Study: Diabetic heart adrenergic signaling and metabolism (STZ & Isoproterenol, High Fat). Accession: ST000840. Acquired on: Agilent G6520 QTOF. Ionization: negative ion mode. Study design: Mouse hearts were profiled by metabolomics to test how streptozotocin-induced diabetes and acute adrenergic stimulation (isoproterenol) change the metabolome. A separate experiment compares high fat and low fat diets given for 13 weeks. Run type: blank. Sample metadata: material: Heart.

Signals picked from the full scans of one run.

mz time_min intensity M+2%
435.314 15.55 1.4e3 -
425.345 15.60 3.1e3 -
437.316 15.60 1.7e3 -
233.062 15.62 1.6e3 -
180.938 15.63 1.8e3 -
421.314 15.63 1.6e3 -
435.304 15.63 1.3e3 -
407.272 15.65 1.4e3 -
256.036 15.67 1.4e3 -
285.987 15.68 2.1e3 -
294.808 15.68 1.4e3 -
215.054 15.70 1.7e3 -
255.036 15.73 5.2e3 -
407.268 15.73 1.9e3 -
423.329 15.73 1.6e3 -
285.985 15.78 1.6e3 -
807.963 15.80 2.1e3 -
487.270 15.82 1.8e3 -
393.283 15.83 1.4e3 -
310.862 15.85 1.9e3 -
391.268 15.90 3.3e3 -
453.307 15.90 2.2e3 -
132.929 15.92 1.3e3 -
510.233 15.93 3.2e3 -
489.335 15.93 2.5e3 -
684.542 16.07 2.1e3 -
351.148 16.08 3.3e3 18
449.112 16.10 1.6e3 -
512.248 16.12 4.3e3 -
447.326 16.12 2.5e3 -
513.259 16.12 1.4e3 -
433.286 16.13 1.6e3 -
247.058 16.13 1.5e3 -
445.311 16.18 1.4e3 -
154.933 16.25 3.3e3 -
1081.988 16.25 1.7e3 -
140.003 16.31 2.6e3 -
983.965 16.35 1.9e3 -
222.876 16.36 1.5e3 -
365.253 16.40 3.0e3 -
507.205 16.40 1.8e3 -
943.964 16.75 1.5e3 -
461.255 17.16 1.4e3 -
116.956 17.19 1.6e3 -
528.244 17.47 2.0e3 -
433.276 17.49 2.3e3 -
489.257 17.54 1.5e3 -
263.616 17.56 2.2e3 -
136.928 17.67 1.5e3 -
154.936 17.72 4.8e3 -
116.955 17.77 1.5e3 -
172.948 17.79 5.4e3 -
407.263 17.79 1.8e3 -
487.263 17.81 2.2e3 -
232.912 17.82 4.4e3 -
286.898 17.82 1.4e3 -
245.101 17.84 2.1e3 -
217.073 17.84 1.7e3 -
472.934 17.86 3.6e3 -
456.958 17.86 2.2e3 -
424.936 17.86 2.1e3 -
259.114 17.86 1.8e3 -
488.911 17.86 1.7e3 -
484.938 17.87 2.7e3 -
468.963 17.87 2.4e3 -
422.936 17.87 2.1e3 -
304.993 17.87 1.5e3 -
740.960 17.89 4.4e3 25
724.986 17.89 3.2e3 -
534.988 17.89 3.0e3 -
756.936 17.89 2.5e3 -
448.968 17.89 2.4e3 -
370.975 17.89 1.5e3 -
523.998 17.91 4.9e3 -
311.208 17.91 4.5e3 -
384.971 17.91 2.7e3 -
432.998 17.91 2.3e3 -
168.965 17.91 2.0e3 -
347.988 17.91 1.8e3 -
531.981 17.91 1.4e3 -
854.029 17.91 1.4e3 -
513.007 17.92 5.8e3 -
734.952 17.92 4.9e3 22
1064.977 17.92 2.9e3 -
700.991 17.92 2.8e3 -
1070.983 17.92 2.7e3 -
1086.959 17.92 2.6e3 -
268.998 17.92 2.5e3 -
527.001 17.92 2.4e3 -
125.980 17.92 2.1e3 -
692.014 17.92 2.0e3 -
678.524 17.92 1.9e3 -
156.973 17.92 1.4e3 -
516.010 17.94 4.8e3 -
183.984 17.94 4.1e3 -
241.038 17.94 3.4e3 -
243.018 17.94 3.0e3 -
681.524 17.94 2.8e3 -
567.064 17.94 2.8e3 -
993.068 17.94 2.7e3 -
354.992 17.94 2.4e3 -
846.040 17.94 2.4e3 -
139.995 17.94 2.2e3 -
824.060 17.94 2.0e3 -
835.048 17.94 1.9e3 -
195.984 17.94 1.7e3 -
865.015 17.94 1.5e3 -
684.026 17.96 2.9e3 -
539.228 17.96 2.0e3 -
229.071 17.97 2.5e3 -
1055.009 17.97 2.2e3 -
171.069 17.97 2.0e3 -
992.073 17.97 1.8e3 -
340.004 17.97 1.7e3 -
187.062 17.99 4.1e3 -
240.026 17.99 2.6e3 -
662.547 17.99 2.4e3 -
213.010 17.99 2.4e3 -
317.038 17.99 1.8e3 -
253.013 17.99 1.6e3 -
375.011 17.99 1.4e3 -
497.031 18.01 3.3e3 -
673.036 18.01 2.4e3 -
210.995 18.01 2.3e3 -
110.003 18.01 1.6e3 -
259.045 18.01 1.5e3 -
196.033 18.01 1.4e3 -
957.115 18.02 6.0e3 51
486.042 18.02 5.2e3 -
649.071 18.02 4.6e3 -
269.042 18.02 3.9e3 -
1017.054 18.02 3.6e3 -
295.031 18.02 3.1e3 -
268.036 18.02 2.1e3 -
248.084 18.02 1.9e3 -
508.019 18.02 1.4e3 -
353.000 18.04 5.1e3 -
687.028 18.04 5.0e3 -
647.064 18.04 3.4e3 -
156.014 18.04 3.1e3 -
979.098 18.04 2.7e3 -
233.067 18.04 2.0e3 -
195.030 18.04 1.5e3 -
340.003 18.04 1.5e3 -
212.014 18.06 1.8e3 -
237.010 18.06 1.4e3 -
654.060 18.06 1.4e3 -
650.557 18.07 1.7e3 -
227.041 18.07 1.7e3 -
972.095 18.07 1.7e3 -
1032.032 18.07 1.7e3 -
203.093 18.09 5.3e3 -
1010.047 18.09 4.4e3 -
658.544 18.09 3.8e3 -
1048.006 18.09 3.8e3 -
669.535 18.09 2.0e3 -
201.077 18.09 1.8e3 -
153.996 18.09 1.4e3 -
157.089 18.10 4.6e3 -
383.958 18.10 1.8e3 -
717.981 18.12 5.5e3 -
325.981 18.12 4.1e3 -
1003.049 18.12 2.5e3 -
143.074 18.12 2.2e3 -
189.077 18.12 2.1e3 -
210.998 18.12 1.9e3 -
702.002 18.12 1.6e3 -
168.969 18.12 1.6e3 -
298.995 18.12 1.5e3 -
199.967 18.12 1.4e3 -
1062.984 18.12 1.4e3 -
1056.978 18.14 3.3e3 -
227.980 18.14 3.2e3 -
726.958 18.14 2.8e3 24
311.651 18.14 2.7e3 -
624.317 18.15 2.8e3 -
140.954 18.15 2.3e3 -
1078.956 18.15 2.0e3 -
294.079 18.15 1.7e3 -
689.514 18.15 1.5e3 48
141.972 18.15 1.4e3 -
257.997 18.15 1.4e3 -
256.010 18.17 5.6e3 -
710.978 18.17 5.4e3 -
733.955 18.17 4.6e3 -
300.002 18.17 4.0e3 -
1041.006 18.17 3.9e3 -
501.519 18.17 2.5e3 -
145.089 18.17 2.3e3 -
257.017 18.17 1.6e3 -
749.930 18.17 1.5e3 -
210.007 18.17 1.4e3 -
226.977 18.19 3.6e3 -
1079.953 18.19 2.5e3 -
681.516 18.19 2.5e3 -
174.032 18.19 2.0e3 -
688.513 18.19 1.8e3 -
1008.045 18.19 1.5e3 -
678.020 18.20 5.2e3 -
1063.979 18.20 4.5e3 -
